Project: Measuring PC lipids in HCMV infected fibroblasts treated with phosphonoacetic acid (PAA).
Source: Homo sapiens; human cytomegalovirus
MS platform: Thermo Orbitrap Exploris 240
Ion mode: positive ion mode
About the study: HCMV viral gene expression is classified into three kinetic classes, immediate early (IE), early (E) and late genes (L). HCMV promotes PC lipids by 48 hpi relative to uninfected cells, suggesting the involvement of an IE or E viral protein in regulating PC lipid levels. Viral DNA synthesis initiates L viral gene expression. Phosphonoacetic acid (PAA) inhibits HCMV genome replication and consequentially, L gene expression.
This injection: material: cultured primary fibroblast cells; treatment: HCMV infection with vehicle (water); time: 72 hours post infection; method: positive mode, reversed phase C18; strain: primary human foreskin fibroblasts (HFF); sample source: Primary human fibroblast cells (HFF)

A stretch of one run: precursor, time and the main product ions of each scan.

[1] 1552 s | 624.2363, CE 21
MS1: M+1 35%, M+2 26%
168.2071 / 25
208.2073 / 22
221.0843 / 42
255.2872 / 27
455.8937 / 25
624.2369 / 100

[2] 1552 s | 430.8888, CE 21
59.0280 / 16
98.9841 / 29
146.9660 / 16
158.9641 / 64
203.0851 / 100
261.7488 / 15
314.2447 / 17
408.7859 / 14
430.8858 / 26

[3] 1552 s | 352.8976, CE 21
50.2687 / 90
65.4903 / 88
77.7102 / 93
92.1133 / 92
117.8029 / 83
124.8232 / 80
248.9138 / 100
250.1212 / 87

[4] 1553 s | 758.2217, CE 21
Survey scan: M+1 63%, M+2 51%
149.0445 / 3
167.0554 / 6
203.0858 / 12
221.0844 / 5
225.0424 / 6
237.2344 / 2
239.0946 / 8
281.0508 / 12
299.0616 / 30
341.0171 / 5
344.9778 / 2
355.0698 / 9
356.6695 / 2
359.0288 / 9
415.0375 / 12
429.0889 / 10
440.9504 / 2
503.1065 / 11
758.2215 / 100

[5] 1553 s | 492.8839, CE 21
102.1277 / 100
121.0984 / 24
142.1214 / 24
158.9640 / 71
181.8010 / 22
202.0657 / 33
262.9218 / 22
356.9107 / 23
492.8832 / 42

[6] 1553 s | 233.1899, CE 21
233.0794 / 44
233.1533 / 32
233.1743 / 29
233.1899 / 100

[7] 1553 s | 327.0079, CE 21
82.8859 / 82
101.9991 / 87
194.0722 / 93
256.9618 / 100

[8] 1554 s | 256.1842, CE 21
78.9601 / 2
132.8356 / 2
194.0092 / 15
256.1843 / 100

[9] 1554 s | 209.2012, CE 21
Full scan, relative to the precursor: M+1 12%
52.0531 / 2
83.0278 / 2
90.8986 / 2
131.9250 / 2
149.0232 / 3
191.1061 / 2
203.0851 / 10
209.2011 / 100

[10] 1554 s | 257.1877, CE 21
65.0616 / 11
66.0352 / 12
110.8524 / 11
156.1173 / 11
195.0129 / 15
203.0852 / 53
231.8800 / 12
237.3010 / 13
257.1877 / 100

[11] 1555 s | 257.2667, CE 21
82.9231 / 7
145.1821 / 6
196.0049 / 8
212.0297 / 7
257.2668 / 100

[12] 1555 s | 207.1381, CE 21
50.0170 / 17
99.8759 / 17
104.0925 / 27
125.1075 / 27
158.8548 / 21
160.1228 / 23
174.8461 / 21
203.0853 / 100
207.1383 / 70

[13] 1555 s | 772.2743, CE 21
281.0285 / 79
282.7478 / 71
357.1696 / 78
454.9323 / 68
751.0364 / 78
772.2784 / 100

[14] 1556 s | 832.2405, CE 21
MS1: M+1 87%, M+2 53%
91.9419 / 4
123.1216 / 5
149.0453 / 4
203.0852 / 20
211.2086 / 4
221.0842 / 12
225.0425 / 6
239.0954 / 9
281.0524 / 9
299.0624 / 9
341.0188 / 5
355.0697 / 48
359.0286 / 6
415.0359 / 7
459.7188 / 5
503.1083 / 5
556.8913 / 5
570.4680 / 4
589.7829 / 4
832.2397 / 100

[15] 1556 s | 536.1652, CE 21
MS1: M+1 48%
57.8908 / 38
78.0030 / 36
106.0828 / 37
141.8464 / 39
152.9324 / 39
206.1293 / 36
281.0518 / 47
299.0623 / 75
347.9871 / 42
386.6953 / 42
536.1657 / 100

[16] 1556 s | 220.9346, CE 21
66.8943 / 25
79.0525 / 28
90.9768 / 100
95.1277 / 25
165.0548 / 30
197.9792 / 32
205.1586 / 40
207.7932 / 26

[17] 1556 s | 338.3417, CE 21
64.0579 / 13
80.0024 / 14
80.8803 / 14
80.9065 / 15
99.0546 / 15
123.1661 / 16
228.1130 / 15
243.2836 / 15
338.3415 / 100

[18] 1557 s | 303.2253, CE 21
51.4892 / 16
53.9727 / 14
57.8678 / 16
59.7275 / 16
62.8543 / 17
68.5923 / 14
73.8413 / 16
83.5013 / 13
102.1276 / 33
114.2038 / 14
202.0778 / 100

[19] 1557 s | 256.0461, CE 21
81.9163 / 8
88.9932 / 9
93.8687 / 7
136.9542 / 7
189.1567 / 8
194.0096 / 62
202.0779 / 37
203.0840 / 9
203.1733 / 7
233.7851 / 8
256.0456 / 100

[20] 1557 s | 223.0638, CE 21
50.0245 / 14
193.0671 / 14
202.0773 / 68
223.0637 / 100

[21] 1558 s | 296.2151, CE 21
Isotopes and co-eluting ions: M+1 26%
90.9768 / 17
91.0031 / 7
96.9826 / 6
97.0147 / 6
125.1072 / 29
202.0775 / 31
207.1854 / 43
296.2151 / 100

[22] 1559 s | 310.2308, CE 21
62.0816 / 17
78.0929 / 18
181.0001 / 17
202.0779 / 100
203.0831 / 17
207.1858 / 71
211.1729 / 19
310.2314 / 96

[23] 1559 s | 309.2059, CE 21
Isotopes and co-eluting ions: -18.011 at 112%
202.0776 / 100
203.0850 / 23
250.1320 / 16
267.8610 / 19
309.2049 / 34

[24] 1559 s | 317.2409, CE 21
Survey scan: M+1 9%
102.1276 / 100
202.9988 / 25
310.6996 / 27

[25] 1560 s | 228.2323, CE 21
56.0859 / 6
73.0272 / 6
98.0036 / 5
104.9500 / 6
228.2325 / 100

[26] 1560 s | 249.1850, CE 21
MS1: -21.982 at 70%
69.9834 / 10
78.9274 / 12
79.8759 / 11
82.9095 / 10
203.0853 / 100
249.1837 / 56

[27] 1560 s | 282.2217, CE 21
80.9896 / 20
90.9766 / 29
158.8652 / 20
177.2282 / 21
183.0388 / 20
211.8418 / 21
247.1357 / 24
282.2220 / 100

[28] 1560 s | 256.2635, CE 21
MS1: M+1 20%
74.9730 / 1
96.0767 / 1
111.0630 / 1
194.0092 / 7
231.2855 / 1
256.2634 / 100

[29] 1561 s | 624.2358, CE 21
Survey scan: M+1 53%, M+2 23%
110.0865 / 30
221.0843 / 48
239.0948 / 43
295.1026 / 57
399.3331 / 30
497.3465 / 35
539.1538 / 34
624.2372 / 100

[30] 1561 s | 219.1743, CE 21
63.9528 / 4
76.8958 / 5
103.9097 / 5
118.1383 / 5
209.1355 / 4
219.1744 / 100

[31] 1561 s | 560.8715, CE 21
86.9434 / 90
103.9538 / 91
261.0801 / 92
552.4855 / 100

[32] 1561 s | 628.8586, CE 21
159.8425 / 81
166.0588 / 82
209.2648 / 77
267.9085 / 89
366.1453 / 88
386.6585 / 90
477.2574 / 83
524.5641 / 100
562.2030 / 79

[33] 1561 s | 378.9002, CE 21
56.1546 / 90
60.5916 / 99
70.4703 / 84
73.5628 / 100
78.5984 / 96
80.1505 / 88
87.6582 / 85
111.9266 / 93
130.3478 / 100
268.4537 / 95
276.5024 / 95

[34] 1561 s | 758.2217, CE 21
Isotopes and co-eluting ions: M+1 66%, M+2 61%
84.9436 / 2
112.0590 / 2
112.9255 / 3
149.0450 / 8
167.0557 / 4
171.2070 / 3
203.0858 / 19
221.0845 / 8
225.0426 / 6
239.0950 / 6
241.8424 / 3
241.8580 / 3
242.1562 / 3
281.0511 / 16
299.0618 / 32
341.0170 / 4
344.9753 / 5
355.0698 / 13
359.0283 / 17
415.0355 / 11
429.0889 / 14
503.1075 / 9
556.3073 / 3
558.9867 / 3
758.2212 / 100

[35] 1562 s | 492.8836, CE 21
60.9385 / 14
102.1277 / 73
151.8683 / 10
158.9646 / 21
203.0851 / 100
302.0965 / 13
327.7018 / 11
356.9121 / 12
492.8827 / 14

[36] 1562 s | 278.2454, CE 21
80.9477 / 22
103.0438 / 16
109.9028 / 17
149.0233 / 44
167.0339 / 16
203.0855 / 100
278.2458 / 27

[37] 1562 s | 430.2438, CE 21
109.1235 / 33
158.9641 / 100
265.0743 / 33
360.0295 / 33
387.9452 / 35
405.8839 / 36
430.2426 / 35

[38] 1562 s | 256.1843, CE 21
60.9011 / 2
66.9644 / 2
126.0358 / 1
134.9370 / 2
136.0655 / 2
194.0091 / 11
202.0235 / 2
202.8468 / 2
256.1841 / 100

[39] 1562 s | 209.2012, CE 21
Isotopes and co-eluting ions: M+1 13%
89.9955 / 2
131.0493 / 3
149.0234 / 2
203.0850 / 11
209.2011 / 100

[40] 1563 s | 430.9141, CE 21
98.9845 / 22
158.9643 / 52
203.0854 / 100
209.2323 / 13
333.2700 / 16

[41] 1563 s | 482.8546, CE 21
80.9478 / 16
203.0851 / 100
318.0794 / 13
369.9236 / 13
415.4806 / 13
459.0430 / 16

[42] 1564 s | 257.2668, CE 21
63.9927 / 7
159.0085 / 7
196.0072 / 7
203.0853 / 53
231.0532 / 7
257.2669 / 100

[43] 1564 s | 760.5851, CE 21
149.0449 / 41
165.9446 / 26
184.0733 / 92
221.0846 / 31
281.0513 / 54
283.0474 / 28
299.0617 / 100
300.0629 / 52
301.0591 / 59
346.1755 / 28
355.0699 / 51
359.0289 / 26
361.0254 / 43
415.0357 / 44
416.0379 / 32
417.0345 / 55
430.0894 / 43
505.1066 / 49
760.5833 / 78

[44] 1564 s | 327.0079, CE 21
65.8818 / 17
101.0943 / 16
203.0850 / 100
232.8535 / 17
277.1690 / 15

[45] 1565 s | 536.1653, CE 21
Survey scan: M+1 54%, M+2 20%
157.0242 / 16
203.0853 / 100
256.0222 / 16
281.0493 / 22
295.7258 / 15
299.0615 / 44
314.2270 / 15
359.2012 / 15
365.2730 / 14
536.1641 / 29

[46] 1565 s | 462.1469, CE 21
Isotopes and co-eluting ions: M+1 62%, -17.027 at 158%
50.5608 / 85
53.3958 / 92
58.2291 / 89
59.3450 / 87
71.2954 / 82
71.7274 / 92
95.8115 / 81
109.1999 / 89
115.9940 / 83
129.4781 / 89
135.7483 / 95
185.5015 / 85
258.2352 / 100

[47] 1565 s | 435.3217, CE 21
55.0684 / 16
55.9468 / 16
57.9115 / 18
107.1050 / 19
202.0657 / 30
203.0857 / 100
308.0067 / 18

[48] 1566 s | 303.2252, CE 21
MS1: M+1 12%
54.7656 / 39
57.8363 / 33
59.7140 / 37
70.1888 / 36
72.3313 / 40
74.3496 / 39
102.1277 / 100
125.8230 / 35
204.0363 / 33

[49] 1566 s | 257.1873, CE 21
62.0048 / 10
101.0858 / 10
159.8216 / 12
195.0126 / 11
203.0857 / 68
257.1877 / 100

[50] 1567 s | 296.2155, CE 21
74.9156 / 5
90.9766 / 10
125.1074 / 24
207.1858 / 40
296.2155 / 100

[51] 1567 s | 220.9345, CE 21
73.0673 / 29
74.0393 / 27
90.9767 / 100
149.9110 / 28
165.0543 / 31
